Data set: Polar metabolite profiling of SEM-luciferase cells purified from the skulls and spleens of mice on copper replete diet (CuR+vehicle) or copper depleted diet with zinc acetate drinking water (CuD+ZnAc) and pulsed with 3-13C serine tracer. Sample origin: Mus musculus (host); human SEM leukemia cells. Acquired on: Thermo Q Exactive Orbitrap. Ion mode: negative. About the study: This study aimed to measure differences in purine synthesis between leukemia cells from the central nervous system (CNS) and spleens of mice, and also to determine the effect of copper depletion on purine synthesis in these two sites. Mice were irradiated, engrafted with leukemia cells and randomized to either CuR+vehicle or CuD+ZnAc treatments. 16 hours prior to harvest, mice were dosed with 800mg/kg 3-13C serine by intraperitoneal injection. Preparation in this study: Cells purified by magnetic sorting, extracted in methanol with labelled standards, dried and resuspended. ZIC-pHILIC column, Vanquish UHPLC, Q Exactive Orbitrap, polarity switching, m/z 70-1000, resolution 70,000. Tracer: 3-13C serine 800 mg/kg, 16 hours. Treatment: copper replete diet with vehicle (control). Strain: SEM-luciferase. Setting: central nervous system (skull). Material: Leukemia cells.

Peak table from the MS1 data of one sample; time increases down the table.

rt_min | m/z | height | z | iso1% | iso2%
6.49 | 244.008 | 5.2e5 | - | - | -
6.49 | 405.049 | 3.6e5 | - | - | -
6.49 | 222.983 | 2.3e5 | - | - | -
6.49 | 139.994 | 2.3e5 | - | - | -
6.49 | 221.155 | 2.1e5 | - | - | -
6.49 | 229.997 | 2.0e5 | - | - | -
6.49 | 222.099 | 2.0e5 | - | - | -
6.49 | 100.988 | 1.7e5 | - | - | -
6.49 | 170.046 | 1.6e5 | - | - | -
6.51 | 205.160 | 1.2e6 | 1 | 20 | -
6.51 | 223.047 | 4.4e5 | - | - | -
6.51 | 251.078 | 4.0e5 | - | - | -
6.51 | 163.077 | 3.7e5 | - | - | -
6.51 | 425.059 | 3.5e5 | - | - | -
6.51 | 326.014 | 2.8e5 | - | - | -
6.51 | 398.968 | 2.6e5 | - | - | -
6.51 | 108.004 | 2.4e5 | - | - | -
6.53 | 382.064 | 1.7e6 | - | - | -
6.53 | 100.986 | 1.1e6 | - | - | -
6.53 | 131.035 | 8.8e5 | - | - | -
6.53 | 291.009 | 7.4e5 | - | - | -
6.53 | 221.082 | 7.1e5 | - | - | -
6.53 | 386.036 | 6.0e5 | - | - | -
6.53 | 80.012 | 4.8e5 | - | - | -
6.53 | 125.900 | 4.4e5 | - | - | -
6.53 | 212.003 | 4.0e5 | - | - | -
6.53 | 145.051 | 3.8e5 | - | - | -
6.53 | 300.018 | 3.3e5 | - | - | -
6.53 | 248.080 | 3.2e5 | - | - | -
6.53 | 257.996 | 3.2e5 | - | - | -
6.53 | 173.046 | 3.0e5 | - | - | -
6.53 | 394.932 | 2.9e5 | - | - | -
6.53 | 140.036 | 2.5e5 | - | - | -
6.53 | 185.046 | 2.3e5 | - | - | -
6.53 | 191.057 | 2.3e5 | - | - | -
6.55 | 199.983 | 3.3e6 | - | - | -
6.55 | 337.332 | 3.9e5 | - | - | -
6.55 | 291.975 | 3.2e5 | - | - | -
6.55 | 379.090 | 2.9e5 | - | - | -
6.57 | 361.079 | 9.0e5 | - | - | -
6.57 | 408.061 | 8.4e5 | - | - | -
6.57 | 331.068 | 5.6e5 | - | - | -
6.57 | 451.092 | 4.0e5 | - | - | -
6.57 | 229.036 | 3.9e5 | - | - | -
6.57 | 791.945 | 2.9e5 | - | - | -
6.59 | 325.999 | 8.1e5 | - | - | -
6.59 | 253.094 | 3.2e5 | - | - | -
6.59 | 137.105 | 2.4e5 | - | - | -
6.61 | 331.049 | 8.4e5 | - | - | -
6.61 | 404.046 | 5.9e5 | - | - | -
6.61 | 391.090 | 4.1e5 | - | - | -
6.61 | 224.003 | 2.5e5 | - | - | -
6.61 | 422.005 | 2.3e5 | - | - | -
6.61 | 246.043 | 2.3e5 | - | - | -
6.61 | 200.998 | 1.9e5 | - | - | -
6.63 | 287.053 | 3.3e6 | 1 | 17 | -
6.63 | 297.154 | 2.9e6 | - | - | -
6.63 | 336.328 | 1.8e6 | - | - | -
6.63 | 293.177 | 1.8e6 | - | - | -
6.63 | 151.997 | 1.7e6 | - | - | -
6.63 | 297.884 | 1.5e6 | - | - | -
6.63 | 172.958 | 1.3e6 | - | - | -
6.63 | 403.062 | 1.2e6 | - | - | -
6.63 | 111.020 | 1.2e6 | - | - | -
6.63 | 383.116 | 9.9e5 | 1 | 30 | -
6.63 | 284.268 | 6.2e5 | - | - | -
6.63 | 265.149 | 5.9e5 | - | - | -
6.63 | 247.995 | 4.6e5 | - | - | -
6.63 | 98.490 | 4.6e5 | - | - | -
6.63 | 197.996 | 4.2e5 | - | - | -
6.63 | 217.017 | 3.9e5 | - | - | -
6.63 | 820.575 | 3.9e5 | - | - | -
6.63 | 427.055 | 3.5e5 | - | - | -
6.63 | 846.592 | 3.2e5 | - | - | -
6.63 | 251.998 | 3.1e5 | - | - | -
6.63 | 377.073 | 2.9e5 | - | - | -
6.63 | 171.067 | 2.9e5 | - | - | -
6.63 | 82.030 | 2.9e5 | - | - | -
6.63 | 125.007 | 2.8e5 | - | - | -
6.63 | 187.062 | 2.8e5 | - | - | -
6.63 | 407.064 | 2.6e5 | - | - | -
6.63 | 167.971 | 2.4e5 | - | - | -
6.63 | 213.992 | 2.1e5 | - | - | -
6.63 | 154.004 | 1.8e5 | - | - | -
6.63 | 277.145 | 1.8e5 | - | - | -
6.65 | 342.046 | 4.0e5 | - | - | -
6.69 | 80.965 | 2.0e6 | - | - | -
6.69 | 131.018 | 7.4e5 | - | - | -
6.69 | 302.053 | 2.6e5 | - | - | -
6.69 | 123.057 | 2.2e5 | - | - | -
6.69 | 393.069 | 2.2e5 | - | - | -
6.71 | 379.071 | 1.1e6 | - | - | -
6.71 | 207.013 | 4.4e5 | - | - | -
6.71 | 237.125 | 3.5e5 | - | - | -
6.71 | 389.074 | 3.3e5 | - | - | -
6.71 | 263.041 | 3.2e5 | - | - | -
6.71 | 397.081 | 2.9e5 | - | - | -
6.71 | 108.004 | 2.6e5 | - | - | -
6.71 | 81.046 | 2.5e5 | - | - | -
6.71 | 237.077 | 2.3e5 | - | - | -
6.73 | 433.081 | 1.3e6 | - | - | -
6.73 | 123.902 | 1.2e6 | - | - | -
6.73 | 359.050 | 1.1e6 | - | - | -
6.73 | 395.065 | 1.0e6 | - | - | -
6.73 | 173.082 | 8.3e5 | - | - | -
6.73 | 199.991 | 5.6e5 | - | - | -
6.73 | 125.901 | 4.3e5 | - | - | -
6.73 | 124.994 | 3.9e5 | - | - | -
6.73 | 173.094 | 3.7e5 | - | - | -
6.73 | 432.084 | 3.5e5 | - | - | -
6.73 | 848.607 | 2.8e5 | - | - | -
6.73 | 383.102 | 2.7e5 | - | - | -
6.73 | 164.072 | 2.5e5 | - | - | -
6.73 | 212.057 | 2.3e5 | - | - | -
6.73 | 228.161 | 1.9e5 | - | - | -
6.73 | 269.040 | 1.8e5 | - | - | -
6.74 | 99.009 | 3.3e6 | - | - | -
6.74 | 295.886 | 2.0e6 | - | - | -
6.74 | 201.052 | 1.5e6 | - | - | -
6.74 | 133.015 | 9.4e5 | - | - | -
6.74 | 76.970 | 8.8e5 | - | - | -
6.74 | 323.080 | 8.5e5 | - | - | -
6.74 | 477.070 | 3.6e5 | - | - | -
6.74 | 299.881 | 3.4e5 | - | - | -
6.74 | 164.039 | 2.9e5 | - | - | -
6.74 | 129.056 | 2.6e5 | - | - | -
6.74 | 394.069 | 2.2e5 | - | - | -
6.76 | 362.043 | 1.9e6 | - | - | -
6.76 | 351.075 | 1.9e6 | - | - | -
6.76 | 277.038 | 8.8e5 | - | - | -
6.76 | 350.079 | 7.4e5 | - | - | -
6.76 | 165.020 | 5.2e5 | - | - | -
6.76 | 322.084 | 2.9e5 | - | - | -
6.76 | 102.028 | 2.4e5 | - | - | -
6.78 | 366.074 | 8.8e5 | - | - | -
6.78 | 305.025 | 6.8e5 | - | - | -
6.80 | 367.070 | 3.4e6 | - | - | -
6.80 | 381.050 | 2.4e6 | - | - | -
6.80 | 349.015 | 1.2e6 | - | - | -
6.80 | 369.086 | 7.4e5 | - | - | -
6.80 | 808.124 | 7.1e5 | 1 | 54 | -
6.80 | 254.698 | 6.4e5 | 3 | 66 | -
6.80 | 281.249 | 4.1e5 | - | - | -
6.80 | 495.081 | 4.0e5 | - | - | -
6.80 | 125.002 | 2.3e5 | - | - | -
6.80 | 393.050 | 2.3e5 | - | - | -
6.82 | 365.055 | 1.9e6 | - | - | -
6.82 | 403.557 | 1.6e6 | - | - | -
6.82 | 291.000 | 1.0e6 | - | - | -
6.82 | 272.023 | 6.8e5 | - | - | -
6.82 | 226.182 | 5.3e5 | - | - | -
6.82 | 98.025 | 5.1e5 | - | - | -
6.82 | 108.000 | 5.0e5 | - | - | -
6.82 | 331.055 | 4.8e5 | - | - | -
6.82 | 153.992 | 2.5e5 | - | - | -
6.84 | 336.063 | 2.3e6 | - | - | -
6.84 | 102.056 | 1.7e6 | - | - | -
6.84 | 318.988 | 1.3e6 | - | - | -
6.84 | 405.086 | 7.1e5 | - | - | -
6.84 | 315.034 | 5.2e5 | - | - | -
6.84 | 293.069 | 4.8e5 | - | - | -
6.84 | 197.980 | 4.6e5 | - | - | -
6.84 | 138.968 | 4.6e5 | - | - | -
6.84 | 373.064 | 3.4e5 | - | - | -
6.86 | 376.051 | 1.4e6 | 1 | 29 | -
6.86 | 185.969 | 6.0e5 | - | - | -
6.86 | 322.995 | 5.0e5 | - | - | -
6.86 | 329.074 | 3.6e5 | - | - | -
6.86 | 215.033 | 3.4e5 | - | - | -
6.86 | 108.992 | 3.1e5 | - | - | -
6.86 | 154.985 | 2.0e5 | - | - | -
6.88 | 258.024 | 1.0e6 | - | - | -
6.88 | 431.059 | 8.0e5 | - | - | -
6.88 | 196.055 | 7.7e5 | - | - | -
6.88 | 338.974 | 6.0e5 | - | - | -
6.88 | 404.059 | 5.7e5 | - | - | -
6.88 | 377.035 | 5.0e5 | - | - | -
6.88 | 161.046 | 4.1e5 | - | - | -
6.88 | 220.984 | 3.6e5 | - | - | -
6.88 | 458.070 | 3.2e5 | - | - | -
6.88 | 98.490 | 3.2e5 | - | - | -
6.88 | 151.994 | 3.1e5 | - | - | -
6.88 | 563.044 | 3.1e5 | - | - | -
6.88 | 78.959 | 2.4e5 | - | - | -
6.88 | 227.005 | 2.2e5 | - | - | -
6.88 | 233.048 | 1.9e5 | - | - | -
6.90 | 327.058 | 3.5e6 | 1 | 16 | -
6.90 | 308.068 | 3.0e6 | - | - | -
6.90 | 117.020 | 2.3e6 | - | - | -
6.90 | 267.026 | 1.1e6 | - | - | -
6.90 | 249.043 | 1.0e6 | - | - | -
6.90 | 338.079 | 9.7e5 | - | - | -
6.90 | 137.941 | 6.7e5 | - | - | -
6.90 | 197.978 | 5.5e5 | - | - | -
6.90 | 135.072 | 4.5e5 | - | - | -
6.90 | 185.007 | 4.0e5 | - | - | -
6.90 | 184.962 | 4.0e5 | - | - | -
6.90 | 641.019 | 3.9e5 | - | - | -
6.90 | 354.069 | 3.3e5 | - | - | -
6.90 | 198.005 | 3.3e5 | - | - | -
6.90 | 491.094 | 2.6e5 | - | - | -
6.90 | 82.030 | 2.4e5 | - | - | -
6.90 | 335.062 | 2.3e5 | - | - | -
6.92 | 88.041 | 3.0e6 | - | - | -
6.92 | 135.025 | 1.7e6 | - | - | -
6.92 | 349.040 | 1.3e6 | 1 | 17 | -
6.92 | 163.018 | 8.9e5 | - | - | -
6.92 | 369.014 | 6.2e5 | - | - | -
6.92 | 229.959 | 5.4e5 | - | - | -
6.92 | 437.072 | 5.2e5 | - | - | -
6.92 | 279.038 | 4.0e5 | - | - | -
6.92 | 342.981 | 3.5e5 | - | - | -
6.92 | 163.016 | 3.5e5 | - | - | -
6.92 | 101.036 | 3.2e5 | - | - | -
6.92 | 132.031 | 3.0e5 | - | - | -
6.92 | 333.064 | 2.7e5 | - | - | -
6.92 | 316.037 | 2.6e5 | - | - | -
6.92 | 157.087 | 2.4e5 | - | - | -
6.92 | 87.045 | 2.0e5 | - | - | -
6.94 | 157.012 | 1.8e6 | - | - | -
6.94 | 341.020 | 9.2e5 | - | - | -
6.94 | 299.063 | 7.6e5 | - | - | -
6.94 | 331.049 | 5.0e5 | - | - | -
6.94 | 294.180 | 4.0e5 | - | - | -
6.94 | 381.080 | 3.8e5 | - | - | -
6.94 | 361.059 | 3.0e5 | - | - | -
6.96 | 263.059 | 1.9e6 | - | - | -
6.96 | 291.054 | 9.9e5 | - | - | -
6.96 | 163.032 | 7.4e5 | - | - | -
6.96 | 353.037 | 3.7e5 | - | - | -
6.96 | 200.986 | 3.4e5 | - | - | -
6.96 | 395.046 | 3.4e5 | - | - | -
6.96 | 357.069 | 3.2e5 | - | - | -
6.96 | 135.971 | 2.9e5 | - | - | -
6.96 | 163.034 | 2.8e5 | - | - | -
6.98 | 365.994 | 3.3e6 | 1 | 17 | -
6.98 | 291.084 | 9.4e5 | - | - | -
6.98 | 100.041 | 7.5e5 | - | - | -
6.98 | 95.980 | 7.1e5 | - | - | -
6.98 | 212.018 | 5.1e5 | - | - | -
6.98 | 359.024 | 4.1e5 | - | - | -
6.99 | 122.025 | 4.1e5 | - | - | -
6.99 | 107.037 | 3.5e5 | - | - | -
6.99 | 161.027 | 3.1e5 | - | - | -
6.99 | 164.072 | 2.7e5 | - | - | -
6.99 | 203.037 | 2.2e5 | - | - | -
7.01 | 99.009 | 3.1e6 | - | - | -
7.01 | 86.025 | 9.2e5 | - | - | -
7.01 | 334.059 | 6.5e5 | - | - | -
7.01 | 96.978 | 5.2e5 | - | - | -
7.01 | 214.986 | 1.8e5 | - | - | -
7.03 | 135.035 | 1.1e6 | - | - | -
7.03 | 88.988 | 9.2e5 | - | - | -
7.03 | 331.029 | 4.8e5 | - | - | -
7.03 | 192.040 | 4.0e5 | - | - | -
7.03 | 136.994 | 3.5e5 | - | - | -
7.03 | 171.139 | 3.0e5 | - | - | -
7.03 | 302.053 | 2.7e5 | - | - | -
7.05 | 353.055 | 2.4e6 | 1 | 14 | -
7.05 | 189.022 | 1.5e6 | - | - | -
7.05 | 348.056 | 1.2e6 | - | - | -
7.05 | 166.055 | 1.0e6 | - | - | -
7.05 | 380.066 | 9.2e5 | - | - | -
7.05 | 362.055 | 7.6e5 | - | - | -
7.05 | 380.053 | 7.0e5 | - | - | -
7.05 | 313.024 | 6.6e5 | - | - | -
7.05 | 244.028 | 6.0e5 | - | - | -
7.05 | 352.070 | 4.0e5 | - | - | -
7.05 | 361.040 | 3.6e5 | - | - | -
7.05 | 292.068 | 2.6e5 | - | - | -
7.05 | 140.036 | 2.3e5 | - | - | -
7.05 | 381.032 | 2.2e5 | - | - | -
7.07 | 352.058 | 5.1e5 | - | - | -
7.07 | 100.988 | 3.5e5 | - | - | -
7.07 | 350.055 | 3.2e5 | - | - | -
7.07 | 388.051 | 2.7e5 | - | - | -
7.07 | 84.009 | 2.6e5 | - | - | -
7.07 | 130.999 | 2.5e5 | - | - | -
7.07 | 135.051 | 2.4e5 | - | - | -
7.09 | 88.004 | 1.9e6 | - | - | -
7.09 | 112.988 | 1.6e6 | - | - | -
7.09 | 383.066 | 4.8e5 | - | - | -
7.11 | 160.025 | 9.2e5 | - | - | -
7.13 | 128.983 | 7.5e5 | - | - | -
7.13 | 353.091 | 5.3e5 | - | - | -
7.13 | 114.020 | 4.0e5 | - | - | -
7.13 | 341.976 | 3.8e5 | - | - | -
7.15 | 391.070 | 4.5e5 | - | - | -
7.15 | 166.015 | 4.1e5 | - | - | -
7.15 | 261.981 | 2.6e5 | - | - | -
7.15 | 185.046 | 2.0e5 | - | - | -
7.17 | 247.995 | 1.2e6 | - | - | -
7.17 | 170.010 | 5.5e5 | - | - | -
7.17 | 249.992 | 4.5e5 | - | - | -
7.17 | 222.981 | 4.1e5 | - | - | -
7.17 | 226.040 | 3.7e5 | - | - | -
7.17 | 341.197 | 2.6e5 | - | - | -
7.19 | 248.974 | 2.9e6 | - | - | -
7.19 | 288.998 | 1.4e6 | - | - | -
7.19 | 290.993 | 5.8e5 | - | - | -
7.19 | 325.096 | 5.5e5 | - | - | -
7.19 | 333.045 | 4.4e5 | - | - | -
7.19 | 335.063 | 2.3e5 | - | - | -
7.21 | 294.992 | 1.8e6 | - | - | -
7.21 | 136.004 | 1.4e6 | - | - | -
7.21 | 217.049 | 1.2e6 | - | - | -
7.21 | 192.989 | 1.2e6 | - | - | -
7.21 | 157.037 | 1.1e6 | - | - | -
7.21 | 220.984 | 7.1e5 | - | - | -
7.21 | 298.988 | 7.0e5 | - | - | -
7.21 | 303.003 | 6.0e5 | - | - | -
7.21 | 234.981 | 3.1e5 | - | - | -
7.21 | 74.962 | 2.8e5 | - | - | -
7.21 | 143.072 | 2.5e5 | - | - | -
7.22 | 144.007 | 2.9e6 | - | - | -
7.22 | 382.966 | 8.3e5 | - | - | -
7.22 | 194.986 | 4.9e5 | - | - | -
7.22 | 198.005 | 3.5e5 | - | - | -
7.22 | 246.026 | 2.9e5 | - | - | -
7.24 | 296.989 | 1.0e6 | - | - | -
7.24 | 421.078 | 4.0e5 | - | - | -
7.24 | 343.053 | 4.0e5 | - | - | -
7.24 | 239.004 | 3.5e5 | - | - | -
7.24 | 131.024 | 3.0e5 | - | - | -
7.24 | 373.079 | 2.8e5 | - | - | -
7.24 | 103.006 | 2.3e5 | - | - | -
7.26 | 132.868 | 2.4e6 | - | - | -
7.26 | 175.017 | 1.3e6 | - | - | -
7.26 | 145.060 | 1.2e6 | - | - | -
7.26 | 158.994 | 1.2e6 | - | - | -
7.26 | 232.984 | 8.3e5 | - | - | -
7.26 | 323.044 | 8.1e5 | - | - | -
7.26 | 145.028 | 3.9e5 | - | - | -
7.26 | 142.015 | 2.7e5 | - | - | -
7.28 | 202.973 | 9.6e5 | - | - | -
7.30 | 144.967 | 2.0e6 | - | - | -
7.30 | 311.063 | 1.6e6 | 1 | 20 | -
7.30 | 137.034 | 1.3e6 | - | - | -
7.30 | 185.010 | 9.2e5 | - | - | -
7.30 | 540.987 | 6.2e5 | - | - | -
7.30 | 351.039 | 5.6e5 | - | - | -
7.30 | 219.046 | 4.6e5 | - | - | -
7.30 | 298.157 | 3.3e5 | - | - | -
7.32 | 134.865 | 1.2e6 | - | - | -
7.32 | 318.053 | 1.1e6 | - | - | -
7.32 | 288.042 | 9.8e5 | - | - | -
7.34 | 317.033 | 1.8e6 | - | - | -
7.34 | 305.016 | 7.9e5 | - | - | -
7.34 | 217.036 | 3.5e5 | - | - | -
7.36 | 319.032 | 1.2e6 | - | - | -
7.36 | 396.972 | 1.2e6 | - | - | -
7.36 | 116.983 | 9.0e5 | - | - | -
7.36 | 206.031 | 8.0e5 | - | - | -
7.36 | 341.074 | 8.0e5 | - | - | -
7.36 | 285.026 | 7.4e5 | - | - | -
7.36 | 322.053 | 7.0e5 | - | - | -
7.36 | 110.899 | 6.2e5 | - | - | -
7.36 | 409.100 | 5.9e5 | - | - | -
7.36 | 250.029 | 3.6e5 | - | - | -
7.38 | 175.017 | 3.3e6 | - | - | -
7.38 | 347.044 | 1.8e6 | - | - | -
7.38 | 228.010 | 1.7e6 | - | - | -
7.38 | 136.863 | 7.5e5 | - | - | -
7.38 | 385.064 | 7.1e5 | - | - | -
7.38 | 108.902 | 5.3e5 | - | - | -
7.38 | 335.028 | 4.7e5 | - | - | -
7.40 | 94.925 | 3.3e6 | - | - | -
7.40 | 174.041 | 2.6e6 | - | - | -
7.40 | 160.992 | 1.5e6 | - | - | -
7.40 | 179.057 | 1.2e6 | - | - | -
7.40 | 257.037 | 8.5e5 | - | - | -
7.40 | 346.048 | 5.5e5 | - | - | -
7.40 | 293.041 | 3.8e5 | - | - | -
7.42 | 144.996 | 7.1e5 | - | - | -
7.44 | 200.021 | 6.3e5 | - | - | -
7.44 | 96.922 | 5.4e5 | - | - | -
7.45 | 175.014 | 2.3e6 | - | - | -
7.45 | 147.021 | 1.7e6 | - | - | -
7.45 | 246.058 | 1.0e6 | - | - | -
7.45 | 303.049 | 5.2e5 | - | - | -
7.47 | 222.992 | 9.9e5 | - | - | -
7.47 | 316.037 | 3.9e5 | - | - | -
7.49 | 219.051 | 2.5e6 | - | - | -
7.49 | 142.973 | 6.5e5 | - | - | -
7.49 | 290.089 | 6.4e5 | - | - | -
7.49 | 236.998 | 5.3e5 | - | - | -
7.49 | 313.034 | 5.2e5 | - | - | -
7.51 | 329.033 | 2.6e6 | - | - | -
7.51 | 215.033 | 2.2e6 | - | - | -
7.51 | 247.047 | 1.9e6 | - | - | -
7.51 | 196.986 | 1.8e6 | - | - | -
7.51 | 91.717 | 5.9e5 | - | - | -
7.53 | 144.007 | 3.7e6 | - | - | -
7.53 | 116.007 | 2.8e6 | - | - | -
7.53 | 344.032 | 5.3e5 | - | - | -
7.55 | 175.018 | 3.6e6 | - | - | -
7.55 | 216.994 | 2.4e6 | - | - | -
7.55 | 140.983 | 8.1e5 | - | - | -
7.55 | 333.020 | 4.6e5 | - | - | -
7.57 | 345.028 | 2.3e6 | - | - | -
